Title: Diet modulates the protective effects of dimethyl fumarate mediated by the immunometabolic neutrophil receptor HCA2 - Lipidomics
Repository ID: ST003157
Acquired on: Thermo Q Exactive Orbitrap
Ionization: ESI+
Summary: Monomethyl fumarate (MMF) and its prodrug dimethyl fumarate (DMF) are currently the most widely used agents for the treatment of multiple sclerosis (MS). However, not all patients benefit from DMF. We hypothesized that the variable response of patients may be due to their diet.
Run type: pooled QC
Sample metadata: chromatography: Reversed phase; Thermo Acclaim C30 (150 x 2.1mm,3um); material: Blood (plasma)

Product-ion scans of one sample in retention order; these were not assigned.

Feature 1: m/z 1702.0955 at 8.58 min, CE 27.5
144.556 (63)
146.982 (245)
148.781 (62)
164.936 (74)
184.561 (73)
197.432 (71)
207.348 (71)
271.575 (86)
290.438 (88)
323.602 (102)
496.917 (107)
580.823 (134)
645.487 (999)
646.498 (126)
744.341 (106)
769.475 (473)
828.559 (441)
1182.010 (127)
1288.484 (130)
1366.097 (120)

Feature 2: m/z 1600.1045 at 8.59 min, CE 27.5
112.523 (153)
126.970 (170)
145.141 (162)
146.981 (664)
150.179 (164)
183.377 (188)
184.073 (741)
298.732 (253)
382.385 (266)
404.758 (298)
542.492 (719)
543.502 (577)
598.198 (331)
645.490 (999)
646.495 (805)
666.485 (980)
702.344 (343)
725.561 (383)
828.555 (484)
829.564 (389)
873.448 (338)
1231.911 (398)

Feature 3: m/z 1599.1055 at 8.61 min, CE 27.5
112.723 (156)
138.148 (170)
145.088 (160)
146.982 (432)
149.928 (200)
170.074 (176)
184.074 (819)
383.833 (274)
398.081 (253)
443.260 (254)
542.498 (591)
645.491 (999)
646.487 (418)
666.483 (655)
671.504 (356)
785.843 (365)
1090.121 (343)
1516.278 (398)

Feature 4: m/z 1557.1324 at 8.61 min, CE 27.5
110.883 (73)
134.400 (87)
144.954 (85)
146.982 (201)
151.700 (99)
190.127 (104)
204.386 (91)
216.049 (95)
453.034 (120)
479.126 (120)
542.492 (999)
543.503 (262)
554.140 (133)
554.787 (133)
590.660 (133)
666.484 (732)
667.490 (348)
671.507 (440)
672.509 (250)
701.560 (228)
725.564 (218)

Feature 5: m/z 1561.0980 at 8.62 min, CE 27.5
146.982 (999)
151.699 (185)
184.074 (695)
204.760 (207)
303.523 (262)
571.469 (362)
645.488 (657)
646.493 (445)
671.506 (840)
672.509 (573)
701.564 (298)
769.487 (563)
1108.574 (320)
1532.254 (356)

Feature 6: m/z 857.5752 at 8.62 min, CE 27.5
62.955 (114)
86.097 (348)
91.949 (312)
91.955 (265)
146.982 (661)
148.987 (195)
184.074 (582)
296.271 (156)
505.961 (182)
569.163 (165)
652.529 (164)
666.292 (168)
673.505 (464)
674.514 (999)

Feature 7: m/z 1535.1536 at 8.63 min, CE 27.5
110.786 (60)
125.065 (58)
128.212 (57)
146.982 (477)
175.441 (72)
184.074 (999)
225.468 (68)
268.872 (68)
275.620 (66)
305.006 (59)
523.474 (86)
545.453 (110)
645.480 (296)
646.491 (308)
670.434 (83)
769.481 (111)
770.488 (114)
828.542 (75)
829.553 (92)
1440.488 (87)

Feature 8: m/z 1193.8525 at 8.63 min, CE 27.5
86.097 (622)
91.949 (999)
91.955 (818)
146.982 (629)
282.948 (349)
542.491 (789)
645.480 (680)
666.484 (348)
671.501 (609)
984.815 (375)

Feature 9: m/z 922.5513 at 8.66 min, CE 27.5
86.097 (299)
91.951 (62)
146.982 (427)
152.949 (22)
280.970 (21)
513.240 (35)
649.517 (113)
671.503 (999)
795.496 (337)
854.565 (101)

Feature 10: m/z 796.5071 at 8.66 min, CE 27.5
86.097 (166)
91.950 (188)
132.831 (24)
146.982 (408)
184.074 (999)
185.077 (47)
186.078 (33)
523.473 (103)
545.457 (204)
669.445 (90)
728.518 (81)

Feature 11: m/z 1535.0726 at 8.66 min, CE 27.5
146.982 (625)
160.019 (136)
176.410 (136)
184.073 (999)
202.573 (147)
232.748 (163)
330.754 (142)
545.456 (251)
577.563 (229)
645.488 (348)
646.492 (389)
669.454 (145)
770.477 (170)
882.240 (189)

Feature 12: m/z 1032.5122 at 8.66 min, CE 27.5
81.918 (129)
86.097 (240)
91.948 (352)
91.954 (324)
106.061 (161)
136.095 (126)
146.982 (328)
182.070 (166)
338.055 (143)
458.535 (153)
577.563 (321)
645.487 (999)
647.105 (157)
701.565 (347)
712.009 (176)
769.481 (214)
828.546 (294)
839.179 (192)

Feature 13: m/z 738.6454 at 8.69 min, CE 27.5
86.097 (33)
125.000 (13)
184.074 (999)

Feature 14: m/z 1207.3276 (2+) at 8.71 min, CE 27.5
191.365 (314)
203.786 (258)
237.497 (345)
268.682 (324)
277.285 (300)
395.307 (447)
434.643 (379)
434.776 (481)
542.479 (513)
571.469 (650)
645.493 (869)
671.502 (999)
677.676 (436)
754.537 (478)

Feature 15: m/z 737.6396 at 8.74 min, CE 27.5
86.096 (37)
91.953 (24)
104.107 (10)
184.074 (999)
185.078 (14)
186.078 (15)

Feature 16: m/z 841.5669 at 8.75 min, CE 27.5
91.950 (999)
121.854 (237)
268.159 (274)
564.255 (251)
738.657 (285)
782.688 (236)

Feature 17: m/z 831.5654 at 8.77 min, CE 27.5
76.057 (65)
86.097 (314)
91.950 (233)
146.982 (606)
176.057 (56)
184.074 (999)
420.748 (65)
626.523 (81)
647.500 (89)
648.507 (497)

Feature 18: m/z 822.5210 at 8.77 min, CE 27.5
73.015 (18)
86.097 (301)
91.950 (78)
95.086 (22)
146.982 (999)
162.957 (43)
164.955 (26)
184.074 (120)
188.009 (23)
209.971 (20)
217.150 (20)
248.117 (21)
395.414 (26)
439.225 (21)
549.490 (303)
571.472 (672)
695.464 (316)
754.538 (251)

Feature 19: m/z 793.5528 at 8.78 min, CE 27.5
86.097 (48)
91.951 (28)
104.107 (12)
146.982 (15)
184.074 (999)
185.078 (130)
542.491 (15)
666.487 (12)

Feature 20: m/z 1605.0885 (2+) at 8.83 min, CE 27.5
227.952 (204)
270.128 (270)
293.108 (271)
478.331 (490)
488.379 (260)
526.331 (578)
621.491 (999)
745.477 (632)
784.437 (322)
804.556 (497)
805.559 (441)
1268.295 (408)
1955.926 (370)

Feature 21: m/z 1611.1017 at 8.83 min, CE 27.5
113.564 (82)
126.178 (82)
146.982 (462)
148.575 (93)
150.111 (89)
156.339 (119)
181.949 (105)
184.074 (131)
194.403 (113)
339.624 (150)
493.623 (155)
600.112 (155)
621.487 (999)
622.493 (483)
645.483 (284)
716.665 (168)
745.482 (442)
746.490 (247)
804.552 (230)

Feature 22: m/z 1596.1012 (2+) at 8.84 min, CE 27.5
232.101 (72)
239.424 (79)
395.825 (95)
457.185 (82)
571.467 (164)
599.503 (130)
621.489 (999)
622.492 (386)
695.465 (209)
745.482 (546)
746.484 (231)
754.535 (183)
755.532 (130)
804.554 (776)
805.561 (360)
806.560 (141)
838.370 (119)
1647.838 (134)
1930.641 (132)

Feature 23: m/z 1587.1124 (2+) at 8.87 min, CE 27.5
313.275 (39)
489.238 (32)
599.505 (77)
600.510 (42)
621.487 (999)
622.491 (489)
623.493 (24)
745.480 (564)
746.484 (305)
747.490 (10)
796.585 (15)
804.554 (569)
805.557 (380)
806.557 (20)
1587.121 (17)

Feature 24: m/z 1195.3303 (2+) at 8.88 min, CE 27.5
198.089 (20)
313.274 (44)
489.238 (34)
599.505 (81)
600.509 (22)
621.487 (999)
622.491 (238)
623.494 (11)
745.480 (471)
746.484 (128)
804.554 (418)
805.557 (145)

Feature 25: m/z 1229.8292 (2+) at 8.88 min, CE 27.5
172.894 (20)
191.630 (27)
213.911 (23)
284.904 (31)
333.538 (32)
406.128 (29)
416.268 (29)
550.621 (31)
556.377 (32)
599.507 (80)
621.487 (999)
622.493 (267)
745.479 (508)
746.480 (154)
752.127 (36)
772.174 (33)
804.554 (552)
805.558 (204)
968.161 (38)
1294.858 (40)
1403.786 (38)
2056.991 (41)

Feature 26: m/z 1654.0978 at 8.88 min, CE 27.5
146.982 (190)
151.923 (61)
160.673 (55)
184.074 (132)
198.089 (84)
428.829 (87)
599.499 (117)
621.488 (999)
745.482 (536)
804.553 (596)
1188.583 (132)
1255.146 (113)

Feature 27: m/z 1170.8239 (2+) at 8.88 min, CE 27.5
197.534 (60)
544.242 (85)
571.475 (323)
599.510 (126)
621.489 (999)
622.490 (366)
695.463 (206)
737.516 (105)
745.480 (499)
746.481 (105)
754.538 (268)
778.516 (95)
804.558 (562)
805.560 (218)
1415.062 (100)
1691.041 (97)
1832.496 (113)

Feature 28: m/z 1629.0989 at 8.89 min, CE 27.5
128.155 (56)
146.982 (210)
154.980 (68)
155.981 (67)
158.553 (63)
184.073 (164)
186.396 (79)
212.324 (71)
297.248 (97)
358.681 (91)
604.985 (125)
621.487 (999)
622.495 (214)
745.483 (303)
804.558 (315)
805.558 (193)
953.654 (118)
1024.945 (112)
1271.453 (125)
1499.797 (123)

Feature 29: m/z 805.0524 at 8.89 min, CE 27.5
57.070 (32)
67.055 (25)
69.051 (18)
69.054 (46)
69.070 (15)
71.073 (30)
71.086 (20)
78.979 (16)
81.070 (31)
86.097 (408)
91.054 (17)
91.954 (66)
95.086 (44)
105.070 (20)
119.085 (22)
131.916 (19)
133.101 (20)
146.982 (999)
239.238 (24)
243.788 (18)
313.276 (86)
489.241 (43)
505.215 (23)
527.073 (25)
599.502 (76)
600.508 (40)
621.487 (871)
622.490 (219)
719.532 (21)
745.474 (124)
746.480 (25)

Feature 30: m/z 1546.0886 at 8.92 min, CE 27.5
116.005 (17)
125.000 (45)
146.982 (155)
149.446 (23)
168.231 (21)
170.472 (19)
184.074 (999)
222.520 (23)
226.040 (24)
322.945 (27)
340.454 (31)
361.904 (33)
398.671 (28)
435.164 (41)
463.265 (27)
551.154 (35)
599.508 (62)
620.036 (35)
621.488 (674)
622.489 (87)
622.757 (34)
745.481 (246)
746.493 (44)
804.558 (245)
930.754 (35)
